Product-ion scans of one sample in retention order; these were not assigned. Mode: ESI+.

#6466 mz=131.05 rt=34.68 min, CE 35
-----
84.98, 1.000
110.10, 0.043
112.98, 0.042
84.19, 0.037
103.09, 0.030
-----

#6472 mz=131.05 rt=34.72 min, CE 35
-----
84.98, 1.000
110.07, 0.039
-----

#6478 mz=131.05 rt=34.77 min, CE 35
-----
84.95, 1.000
109.99, 0.036
-----

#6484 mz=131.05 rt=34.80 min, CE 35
-----
85.02, 1.000
110.06, 0.046
112.99, 0.043
84.13, 0.037
-----

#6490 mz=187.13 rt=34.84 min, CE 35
-----
89.95, 1.000
171.09, 0.532
147.06, 0.226
143.10, 0.156
161.03, 0.141
89.13, 0.084
119.11, 0.069
133.25, 0.067
88.19, 0.059
107.06, 0.057
145.03, 0.055
129.11, 0.036
159.16, 0.030
-----

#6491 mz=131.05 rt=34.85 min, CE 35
-----
85.03, 1.000
84.16, 0.046
110.15, 0.040
113.05, 0.039
103.10, 0.031
-----

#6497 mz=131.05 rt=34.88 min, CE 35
-----
84.98, 1.000
110.04, 0.049
103.05, 0.036
84.11, 0.035
113.02, 0.032
-----

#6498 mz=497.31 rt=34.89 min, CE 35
-----
443.26, 1.000
479.30, 0.774
461.29, 0.586
335.25, 0.209
369.23, 0.166
377.28, 0.137
431.38, 0.130
317.38, 0.125
351.36, 0.114
405.34, 0.113
419.19, 0.103
243.33, 0.095
387.37, 0.092
425.35, 0.084
261.26, 0.060
389.30, 0.058
333.33, 0.057
303.25, 0.056
365.31, 0.048
309.31, 0.048
353.08, 0.045
345.38, 0.045
341.31, 0.040
315.31, 0.040
297.26, 0.038
415.22, 0.038
279.27, 0.036
357.51, 0.031
-----

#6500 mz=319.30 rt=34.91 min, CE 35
-----
301.29, 1.000
283.37, 0.468
300.49, 0.244
302.34, 0.205
284.36, 0.088
282.19, 0.055
265.32, 0.048
-----

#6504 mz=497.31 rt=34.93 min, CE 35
-----
443.28, 1.000
479.28, 0.936
461.33, 0.597
335.43, 0.213
369.31, 0.161
431.37, 0.140
351.25, 0.135
377.28, 0.113
317.28, 0.110
261.29, 0.098
389.44, 0.091
419.36, 0.085
405.27, 0.084
333.29, 0.072
425.42, 0.072
243.31, 0.063
303.20, 0.055
387.24, 0.055
341.33, 0.054
365.34, 0.054
363.36, 0.044
450.90, 0.043
415.19, 0.043
487.84, 0.040
488.52, 0.036
315.39, 0.036
395.40, 0.034
305.34, 0.034
-----

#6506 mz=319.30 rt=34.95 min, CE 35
-----
301.31, 1.000
283.34, 0.514
300.52, 0.229
302.36, 0.176
284.41, 0.093
282.44, 0.076
265.29, 0.054
-----

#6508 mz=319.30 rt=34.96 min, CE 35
-----
302.31, 1.000
284.31, 0.404
266.29, 0.048
-----

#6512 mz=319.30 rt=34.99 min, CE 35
-----
301.35, 1.000
283.37, 0.483
300.45, 0.166
302.35, 0.163
284.33, 0.099
282.57, 0.091
265.34, 0.064
-----

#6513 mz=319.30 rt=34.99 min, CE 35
-----
302.30, 1.000
284.30, 0.454
266.38, 0.044
-----

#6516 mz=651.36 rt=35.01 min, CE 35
-----
633.41, 1.000
632.71, 0.177
615.15, 0.163
471.26, 0.156
489.24, 0.151
327.06, 0.137
605.28, 0.103
641.80, 0.095
591.37, 0.093
309.29, 0.087
623.31, 0.084
184.14, 0.084
371.38, 0.081
622.39, 0.080
203.34, 0.077
630.91, 0.075
607.54, 0.067
485.21, 0.063
561.32, 0.061
217.28, 0.060
345.95, 0.059
415.08, 0.054
590.76, 0.050
433.29, 0.050
419.48, 0.048
606.15, 0.047
592.50, 0.046
479.17, 0.045
-----

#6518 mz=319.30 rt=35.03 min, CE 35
-----
301.33, 1.000
283.35, 0.476
302.29, 0.251
300.43, 0.207
284.32, 0.111
282.63, 0.086
265.29, 0.059
271.36, 0.035
-----

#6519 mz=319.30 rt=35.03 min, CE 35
-----
302.27, 1.000
284.30, 0.435
266.31, 0.046
-----

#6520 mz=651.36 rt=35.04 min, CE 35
-----
633.18, 1.000
471.26, 0.144
605.18, 0.144
619.30, 0.117
575.24, 0.109
326.95, 0.098
615.47, 0.098
421.40, 0.098
591.53, 0.091
641.64, 0.087
547.50, 0.077
509.24, 0.071
632.44, 0.068
607.53, 0.066
287.45, 0.064
489.21, 0.063
623.23, 0.058
343.21, 0.054
614.53, 0.053
629.21, 0.051
371.37, 0.051
314.42, 0.048
217.36, 0.044
590.01, 0.043
451.31, 0.039
642.42, 0.038
351.18, 0.037
621.28, 0.036
-----

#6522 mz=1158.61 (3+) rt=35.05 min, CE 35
-----
1505.33, 1.000
1506.03, 0.935
1496.94, 0.363
1237.78, 0.241
1094.01, 0.189
1146.78, 0.183
1461.12, 0.173
1504.72, 0.164
1094.84, 0.162
1237.12, 0.161
1130.03, 0.159
1496.29, 0.159
1294.51, 0.149
1180.81, 0.141
1461.83, 0.137
1403.79, 0.135
1287.23, 0.128
987.42, 0.114
1037.01, 0.104
1130.77, 0.101
1037.62, 0.098
1215.19, 0.091
1180.00, 0.086
1115.22, 0.086
1001.32, 0.080
943.00, 0.075
1401.31, 0.074
1562.29, 0.073
-----

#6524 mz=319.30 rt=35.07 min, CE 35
-----
301.32, 1.000
283.33, 0.496
302.37, 0.223
300.45, 0.222
284.32, 0.113
282.42, 0.075
265.36, 0.065
-----

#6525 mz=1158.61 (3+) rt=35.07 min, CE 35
-----
1505.97, 1.000
1505.25, 0.908
1496.16, 0.265
1237.78, 0.199
1461.70, 0.188
1093.95, 0.185
1496.77, 0.184
1037.14, 0.184
1461.05, 0.181
1094.68, 0.175
1236.99, 0.162
1403.43, 0.159
1180.64, 0.149
1146.60, 0.143
1504.63, 0.136
1130.79, 0.124
1287.27, 0.120
1497.46, 0.116
1130.18, 0.116
1294.12, 0.099
1452.73, 0.097
1179.89, 0.091
1562.56, 0.089
1400.66, 0.087
1215.18, 0.086
987.37, 0.083
1462.43, 0.081
1001.23, 0.079
-----

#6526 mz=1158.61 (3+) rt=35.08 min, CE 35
-----
1496.44, 1.000
1505.55, 0.960
1504.71, 0.894
1146.33, 0.338
1461.36, 0.303
1452.01, 0.276
1237.38, 0.239
1179.75, 0.218
1236.52, 0.215
1460.23, 0.213
1495.38, 0.182
1403.39, 0.181
1503.89, 0.165
1094.53, 0.134
1035.51, 0.130
1129.94, 0.119
1093.47, 0.117
1065.29, 0.116
942.63, 0.112
1071.17, 0.109
1140.69, 0.108
1139.93, 0.105
1497.35, 0.103
1000.28, 0.103
446.96, 0.100
987.19, 0.099
1294.90, 0.098
1294.04, 0.097
-----

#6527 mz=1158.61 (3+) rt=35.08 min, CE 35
-----
1506.36, 1.000
1497.60, 0.192
1237.70, 0.135
1095.39, 0.130
1462.32, 0.106
1147.25, 0.105
1496.82, 0.102
1094.34, 0.095
1238.67, 0.081
1037.82, 0.080
987.78, 0.075
1130.51, 0.066
1131.36, 0.060
1505.29, 0.059
1404.16, 0.056
1461.65, 0.056
1215.27, 0.054
1180.52, 0.052
1001.28, 0.047
1287.29, 0.046
1295.38, 0.045
1181.23, 0.045
1563.30, 0.044
1360.02, 0.042
1462.96, 0.041
1288.22, 0.037
1453.49, 0.034
1403.48, 0.034
-----

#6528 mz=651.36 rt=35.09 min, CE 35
-----
633.21, 1.000
615.39, 0.258
619.25, 0.129
623.06, 0.111
587.91, 0.089
489.11, 0.087
642.47, 0.085
605.27, 0.084
606.75, 0.082
471.38, 0.077
604.23, 0.077
570.42, 0.066
327.23, 0.053
616.44, 0.049
618.20, 0.044
318.05, 0.044
576.98, 0.044
184.11, 0.044
634.32, 0.043
339.21, 0.042
635.84, 0.041
488.17, 0.040
433.01, 0.040
201.08, 0.039
309.29, 0.039
255.31, 0.038
597.47, 0.037
453.49, 0.037
-----

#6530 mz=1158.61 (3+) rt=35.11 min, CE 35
-----
1505.97, 1.000
1506.95, 0.435
1505.08, 0.339
1461.54, 0.171
1037.73, 0.145
1237.57, 0.140
1130.79, 0.129
1496.97, 0.125
1094.79, 0.125
1093.99, 0.119
987.32, 0.114
1503.58, 0.098
1504.35, 0.096
1403.42, 0.093
1462.85, 0.086
1287.26, 0.086
1404.48, 0.083
1462.16, 0.080
1497.94, 0.076
1295.02, 0.073
1036.76, 0.072
1401.27, 0.072
1238.37, 0.071
1001.31, 0.071
1181.12, 0.067
1236.79, 0.066
1071.73, 0.063
465.06, 0.061
-----

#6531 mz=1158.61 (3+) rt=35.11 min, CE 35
-----
1506.41, 1.000
1505.64, 0.858
1497.04, 0.449
1461.57, 0.247
1147.02, 0.243
1094.59, 0.232
1504.96, 0.210
1237.60, 0.188
1295.04, 0.185
1462.41, 0.175
1238.25, 0.137
987.29, 0.129
1037.35, 0.125
1403.59, 0.123
1130.54, 0.116
1095.33, 0.109
1401.31, 0.108
1180.42, 0.106
1452.86, 0.097
1131.19, 0.094
1038.09, 0.089
1501.26, 0.085
1287.26, 0.085
1404.36, 0.085
1001.24, 0.082
1181.20, 0.079
1496.09, 0.076
1359.57, 0.069
-----

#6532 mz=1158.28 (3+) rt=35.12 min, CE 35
-----
1504.07, 1.000
1496.15, 0.939
1145.98, 0.707
1505.53, 0.634
1495.35, 0.584
1293.76, 0.420
1036.05, 0.407
1504.79, 0.393
1093.23, 0.351
943.09, 0.274
1461.72, 0.273
1129.86, 0.271
987.17, 0.224
1451.43, 0.218
1146.66, 0.206
1094.05, 0.205
1136.74, 0.198
1094.91, 0.197
1588.47, 0.189
1460.75, 0.179
669.30, 0.170
1452.29, 0.168
1133.20, 0.167
1070.57, 0.163
447.20, 0.160
1562.07, 0.156
1402.33, 0.145
1140.50, 0.145
-----

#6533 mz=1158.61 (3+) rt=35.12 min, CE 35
-----
1507.08, 1.000
1498.01, 0.470
1506.13, 0.299
1462.77, 0.217
1497.03, 0.179
1131.39, 0.161
1095.11, 0.160
1238.15, 0.158
1453.52, 0.113
1147.81, 0.110
1295.51, 0.109
1404.64, 0.107
1038.26, 0.102
1181.46, 0.097
1239.04, 0.090
1096.07, 0.081
987.99, 0.075
447.12, 0.063
1100.36, 0.063
1499.17, 0.059
1288.26, 0.059
1360.29, 0.054
1502.19, 0.054
1508.40, 0.053
464.97, 0.044
1564.22, 0.043
1001.36, 0.040
999.10, 0.038
-----

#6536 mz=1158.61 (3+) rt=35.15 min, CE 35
-----
1505.50, 1.000
1506.66, 0.927
1461.95, 0.194
1094.31, 0.185
1504.16, 0.158
1238.42, 0.148
1237.53, 0.146
1095.33, 0.141
1038.27, 0.130
1497.48, 0.129
1037.58, 0.119
1404.02, 0.118
1463.11, 0.110
1001.34, 0.109
1496.60, 0.107
1130.42, 0.105
1295.37, 0.103
943.67, 0.095
1294.56, 0.094
1287.37, 0.092
1131.30, 0.085
1036.74, 0.083
1181.35, 0.078
987.97, 0.076
1146.42, 0.069
1563.04, 0.068
1401.05, 0.067
465.06, 0.064
-----

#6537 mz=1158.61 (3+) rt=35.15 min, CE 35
-----
1505.31, 1.000
1504.53, 0.931
1496.30, 0.637
1146.29, 0.532
1461.00, 0.421
1495.53, 0.288
1506.00, 0.251
1094.37, 0.204
1293.94, 0.190
1403.12, 0.180
1236.68, 0.147
1129.27, 0.143
1093.02, 0.133
1130.08, 0.132
1036.68, 0.131
1451.93, 0.130
1180.00, 0.129
986.25, 0.120
943.15, 0.110
1562.87, 0.099
1359.43, 0.097
1561.41, 0.096
987.33, 0.090
1506.76, 0.087
446.80, 0.083
1500.68, 0.078
1497.56, 0.078
1587.96, 0.073
-----

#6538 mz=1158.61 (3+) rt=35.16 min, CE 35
-----
1506.31, 1.000
1497.41, 0.271
1238.31, 0.111
1462.41, 0.108
1147.26, 0.105
1130.86, 0.102
1095.40, 0.100
1094.52, 0.099
1404.16, 0.079
1181.28, 0.064
1038.21, 0.058
1287.13, 0.052
1461.64, 0.047
1295.62, 0.046
1294.68, 0.045
1237.60, 0.043
943.76, 0.040
988.21, 0.038
1037.44, 0.037
1288.27, 0.037
1215.28, 0.034
1001.13, 0.033
1452.80, 0.031
1404.85, 0.031
-----

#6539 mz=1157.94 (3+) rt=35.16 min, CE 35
-----
1503.49, 1.000
1496.02, 0.802
1495.24, 0.610
1177.33, 0.427
1504.20, 0.407
1459.68, 0.405
1401.50, 0.363
1138.80, 0.324
1145.50, 0.317
1502.79, 0.288
1371.45, 0.262
1450.48, 0.247
1400.49, 0.235
1293.86, 0.182
1402.70, 0.167
1035.62, 0.163
1118.28, 0.149
1142.73, 0.149
941.14, 0.144
1451.59, 0.138
1129.04, 0.136
1605.08, 0.129
1092.72, 0.124
1384.66, 0.124
1139.61, 0.123
1292.50, 0.123
1093.56, 0.122
1498.70, 0.110
-----

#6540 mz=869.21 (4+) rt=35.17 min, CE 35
-----
1004.06, 1.000
907.22, 0.400
942.81, 0.368
1003.33, 0.362
1036.33, 0.298
1037.65, 0.294
943.57, 0.230
1013.48, 0.207
724.69, 0.205
986.72, 0.193
906.49, 0.186
905.66, 0.174
821.62, 0.171
1042.23, 0.168
725.58, 0.163
1041.51, 0.158
794.99, 0.153
822.43, 0.138
832.98, 0.137
1005.42, 0.132
1036.96, 0.126
1012.50, 0.125
1180.25, 0.118
974.03, 0.114
582.28, 0.112
962.28, 0.109
1094.58, 0.102
997.92, 0.101
-----

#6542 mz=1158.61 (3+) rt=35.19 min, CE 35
-----
1506.65, 1.000
1505.29, 0.938
1238.44, 0.168
1496.57, 0.163
1237.53, 0.151
1461.55, 0.150
1462.55, 0.144
1095.02, 0.143
1497.58, 0.120
1094.00, 0.109
987.28, 0.109
1130.47, 0.105
1131.24, 0.102
1038.17, 0.100
1181.35, 0.097
1001.31, 0.095
1037.51, 0.089
1402.94, 0.086
1404.39, 0.086
1180.27, 0.085
1294.56, 0.084
1287.25, 0.081
447.03, 0.076
1215.12, 0.075
943.34, 0.068
1403.75, 0.067
1400.57, 0.065
465.06, 0.064
-----

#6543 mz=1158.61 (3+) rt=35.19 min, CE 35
-----
1505.05, 1.000
1504.14, 0.399
1496.36, 0.370
1093.82, 0.248
1495.66, 0.216
1506.06, 0.214
1129.66, 0.184
1146.08, 0.165
1236.41, 0.150
1237.40, 0.147
1036.63, 0.140
1461.07, 0.128
1460.32, 0.122
1452.56, 0.107
1180.07, 0.101
1402.98, 0.094
1494.82, 0.094
1358.67, 0.093
986.92, 0.091
1094.47, 0.080
1214.22, 0.072
1215.23, 0.069
1140.41, 0.069
1287.27, 0.068
1035.41, 0.067
447.12, 0.067
1451.86, 0.066
1562.48, 0.066
-----

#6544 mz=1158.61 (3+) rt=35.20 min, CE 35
-----
1506.56, 1.000
1505.70, 0.271
1094.99, 0.236
1147.37, 0.173
1497.20, 0.164
1237.97, 0.151
1462.06, 0.142
1497.82, 0.111
1295.30, 0.110
1131.33, 0.107
1037.87, 0.103
1403.93, 0.101
1287.32, 0.091
1238.61, 0.081
1462.84, 0.078
1130.65, 0.077
1496.58, 0.072
1181.04, 0.063
1452.78, 0.056
1001.28, 0.056
987.94, 0.052
1359.92, 0.051
943.67, 0.050
1404.76, 0.045
1401.29, 0.043
1402.36, 0.042
1215.21, 0.036
1216.35, 0.036
-----

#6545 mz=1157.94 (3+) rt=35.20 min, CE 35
-----
1503.89, 1.000
1496.33, 0.442
1130.66, 0.405
1036.60, 0.329
1145.88, 0.310
1494.42, 0.307
1035.77, 0.299
1129.55, 0.264
1497.29, 0.236
1070.58, 0.233
983.02, 0.232
1139.68, 0.213
1127.96, 0.211
1286.14, 0.185
1502.88, 0.183
1460.12, 0.178
1504.81, 0.177
644.89, 0.162
1451.63, 0.152
1500.10, 0.151
1665.14, 0.146
1403.18, 0.143
1495.40, 0.141
1269.01, 0.134
1064.75, 0.130
1402.32, 0.122
1098.70, 0.120
1111.44, 0.120
-----

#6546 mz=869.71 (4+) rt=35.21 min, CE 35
-----
1003.97, 1.000
907.65, 0.245
1037.32, 0.236
943.69, 0.224
942.90, 0.218
987.72, 0.207
1012.97, 0.170
906.86, 0.159
986.81, 0.145
725.65, 0.133
1036.47, 0.124
821.94, 0.119
1042.01, 0.114
886.64, 0.113
1003.25, 0.112
724.87, 0.109
795.31, 0.108
1004.98, 0.108
751.42, 0.092
997.82, 0.086
974.30, 0.086
833.59, 0.082
1038.05, 0.080
1005.87, 0.079
924.32, 0.074
464.94, 0.070
1093.89, 0.065
975.12, 0.063
-----

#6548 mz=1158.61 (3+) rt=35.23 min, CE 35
-----
1505.59, 1.000
1506.36, 0.673
1507.00, 0.416
1504.58, 0.331
1462.07, 0.276
1238.30, 0.274
1237.45, 0.214
1094.12, 0.206
1130.48, 0.191
1294.97, 0.177
1496.67, 0.170
1095.03, 0.154
1403.53, 0.133
1460.96, 0.129
1497.57, 0.125
1287.30, 0.124
1001.20, 0.124
1037.16, 0.122
1502.63, 0.119
1180.92, 0.114
987.81, 0.113
1038.05, 0.104
1401.32, 0.095
1404.24, 0.087
943.91, 0.086
1115.33, 0.077
986.80, 0.077
1507.77, 0.076
-----

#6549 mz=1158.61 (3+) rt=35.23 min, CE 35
-----
1496.24, 1.000
1505.06, 0.792
1497.02, 0.347
1093.62, 0.307
1505.79, 0.306
1452.18, 0.303
1146.26, 0.274
1495.57, 0.266
1035.54, 0.248
1461.11, 0.190
1506.70, 0.169
1237.29, 0.146
1036.45, 0.123
1140.64, 0.122
1180.17, 0.114
1294.99, 0.111
1293.90, 0.103
1403.54, 0.092
1459.85, 0.092
998.33, 0.088
1562.15, 0.086
1359.74, 0.081
1094.60, 0.079
1451.34, 0.076
447.05, 0.073
1480.50, 0.068
1146.87, 0.063
1497.88, 0.062
-----

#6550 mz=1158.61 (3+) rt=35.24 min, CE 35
-----
1506.41, 1.000
1094.77, 0.181
1238.25, 0.139
1497.11, 0.139
1497.80, 0.122
1147.27, 0.122
1462.22, 0.100
1130.98, 0.099
1505.30, 0.090
1404.43, 0.076
1295.39, 0.067
1237.37, 0.054
1037.81, 0.052
987.58, 0.052
1180.55, 0.052
1181.40, 0.052
1288.29, 0.044
1461.54, 0.044
1462.92, 0.043
1001.32, 0.043
1403.47, 0.042
1563.41, 0.040
1294.61, 0.037
447.11, 0.036
1287.38, 0.036
464.95, 0.036
988.33, 0.035
1215.26, 0.035
-----

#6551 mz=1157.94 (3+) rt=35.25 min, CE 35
-----
1504.07, 1.000
1236.55, 0.305
1494.83, 0.287
1235.53, 0.285
1145.51, 0.240
1504.90, 0.219
1495.85, 0.173
1506.95, 0.165
1139.52, 0.151
1064.51, 0.150
1140.19, 0.143
1561.06, 0.135
1070.84, 0.122
1226.93, 0.119
465.17, 0.119
1035.82, 0.118
1092.43, 0.116
1040.33, 0.114
1587.25, 0.097
1286.17, 0.096
870.44, 0.086
1292.44, 0.084
685.52, 0.084
1401.97, 0.083
1450.81, 0.079
1069.98, 0.078
982.49, 0.072
1180.00, 0.068
-----

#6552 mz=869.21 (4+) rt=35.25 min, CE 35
-----
1003.84, 1.000
943.36, 0.349
1004.72, 0.329
907.37, 0.229
1037.34, 0.213
725.58, 0.169
906.57, 0.145
886.54, 0.145
582.30, 0.135
724.81, 0.133
1042.10, 0.129
987.81, 0.125
822.49, 0.115
794.95, 0.111
1013.32, 0.109
833.76, 0.105
987.19, 0.104
924.50, 0.103
942.38, 0.102
776.49, 0.093
786.08, 0.081
997.93, 0.076
1012.58, 0.076
821.50, 0.076
908.09, 0.067
447.04, 0.066
905.19, 0.066
961.60, 0.064
-----

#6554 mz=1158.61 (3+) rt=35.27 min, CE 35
-----
1506.65, 1.000
1505.45, 0.968
1237.46, 0.202
1461.98, 0.171
1497.26, 0.154
1403.79, 0.139
1238.35, 0.136
1094.99, 0.134
1094.35, 0.130
1496.30, 0.128
1295.00, 0.125
1037.68, 0.120
1180.76, 0.115
1130.78, 0.113
1287.22, 0.104
1462.89, 0.103
987.34, 0.096
1001.39, 0.092
1360.24, 0.090
1461.18, 0.084
1562.77, 0.075
1503.53, 0.072
1036.89, 0.070
1115.30, 0.068
1288.35, 0.067
1179.94, 0.067
1095.77, 0.066
943.35, 0.063
-----

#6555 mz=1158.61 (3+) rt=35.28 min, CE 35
-----
1504.76, 1.000
1505.58, 0.540
1496.12, 0.454
1503.88, 0.319
1495.31, 0.273
1146.52, 0.206
1236.86, 0.202
1460.63, 0.194
1496.78, 0.170
1093.44, 0.167
1145.72, 0.149
1293.92, 0.126
1130.01, 0.126
1094.49, 0.124
1506.48, 0.122
1036.99, 0.112
1292.97, 0.108
1402.77, 0.107
1452.28, 0.104
1461.43, 0.102
1403.78, 0.101
1179.73, 0.098
986.26, 0.092
1286.13, 0.089
1065.48, 0.081
1358.67, 0.081
1401.70, 0.077
1294.71, 0.073
-----

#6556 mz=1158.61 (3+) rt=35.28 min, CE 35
-----
1505.99, 1.000
1506.89, 0.378
1496.92, 0.220
1462.38, 0.146
1497.56, 0.141
1238.20, 0.125
1095.18, 0.124
1147.16, 0.119
1180.67, 0.104
1461.58, 0.100
1037.46, 0.091
1130.58, 0.087
1094.52, 0.085
1131.30, 0.082
1403.60, 0.081
1404.39, 0.077
1038.08, 0.074
1237.49, 0.072
1287.34, 0.061
1288.37, 0.058
1295.47, 0.057
1001.23, 0.047
1294.63, 0.046
1215.20, 0.043
446.94, 0.043
1563.53, 0.043
1359.57, 0.042
1453.47, 0.041
-----

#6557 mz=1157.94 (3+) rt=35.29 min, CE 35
-----
1503.98, 1.000
1503.09, 0.301
1504.75, 0.301
1459.72, 0.273
1145.52, 0.267
1128.67, 0.231
1495.26, 0.228
1035.99, 0.197
1178.53, 0.168
1293.43, 0.154
985.74, 0.145
1129.72, 0.139
1146.14, 0.130
1494.58, 0.112
1093.45, 0.107
1139.82, 0.104
941.58, 0.098
1560.84, 0.089
1402.34, 0.088
1505.56, 0.087
1496.17, 0.081
1235.57, 0.080
1493.96, 0.080
1179.31, 0.078
1357.56, 0.074
1588.04, 0.074
1500.19, 0.073
1115.27, 0.069
-----

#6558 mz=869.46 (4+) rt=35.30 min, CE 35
-----
1003.95, 1.000
1003.17, 0.460
942.76, 0.432
1037.16, 0.392
907.18, 0.375
725.12, 0.254
1013.23, 0.221
924.44, 0.196
1012.39, 0.173
832.69, 0.172
822.36, 0.168
986.42, 0.159
833.40, 0.143
987.50, 0.138
943.69, 0.135
785.99, 0.130
794.55, 0.128
974.88, 0.121
851.44, 0.120
906.11, 0.108
582.39, 0.108
973.99, 0.098
824.98, 0.097
828.87, 0.096
904.90, 0.095
961.76, 0.094
1038.06, 0.094
552.95, 0.092
-----

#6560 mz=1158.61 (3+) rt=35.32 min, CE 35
-----
1506.54, 1.000
1505.71, 0.635
1504.96, 0.447
1496.82, 0.244
1094.88, 0.227
1037.77, 0.195
1238.54, 0.191
1462.45, 0.166
1237.74, 0.157
1404.27, 0.156
1287.40, 0.146
1131.21, 0.143
1461.71, 0.134
1507.57, 0.129
987.77, 0.125
1295.42, 0.124
1294.57, 0.119
1180.50, 0.115
1460.91, 0.109
1503.60, 0.105
943.34, 0.099
1501.45, 0.094
465.15, 0.090
1129.91, 0.089
1001.29, 0.087
1094.09, 0.080
1403.48, 0.080
986.97, 0.079
-----

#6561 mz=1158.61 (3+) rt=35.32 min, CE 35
-----
1505.19, 1.000
1504.33, 0.710
1496.50, 0.528
1237.14, 0.369
1495.70, 0.295
1505.86, 0.256
1146.48, 0.233
1460.86, 0.219
1036.37, 0.205
1452.21, 0.193
1094.61, 0.190
986.77, 0.185
1130.53, 0.170
1179.88, 0.157
1129.91, 0.154
1093.73, 0.140
1294.25, 0.127
1236.14, 0.126
1400.48, 0.113
1128.98, 0.108
1459.63, 0.107
1287.33, 0.102
1180.69, 0.099
1506.94, 0.098
1358.77, 0.090
446.99, 0.089
1140.40, 0.084
1064.96, 0.084
-----

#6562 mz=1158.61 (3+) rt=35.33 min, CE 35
-----
1506.38, 1.000
1505.58, 0.431
1462.41, 0.225
1497.06, 0.217
1130.74, 0.188
1095.12, 0.177
1147.21, 0.147
1238.32, 0.137
1037.68, 0.135
1094.36, 0.130
1237.45, 0.121
1287.37, 0.091
1497.97, 0.091
1461.79, 0.090
1404.03, 0.088
1181.28, 0.072
1294.79, 0.069
1507.54, 0.066
447.13, 0.064
987.35, 0.063
1563.19, 0.061
1215.26, 0.061
1501.30, 0.057
943.33, 0.054
1288.35, 0.054
1404.80, 0.053
1180.30, 0.045
988.29, 0.045
-----

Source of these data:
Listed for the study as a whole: Physcomitrium patens, blank sample
MS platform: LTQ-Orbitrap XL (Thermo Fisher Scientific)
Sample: treatment: 15N treatment; organism: Physcomitrium patens; strain: Gransden; tissue: gametophore
Study: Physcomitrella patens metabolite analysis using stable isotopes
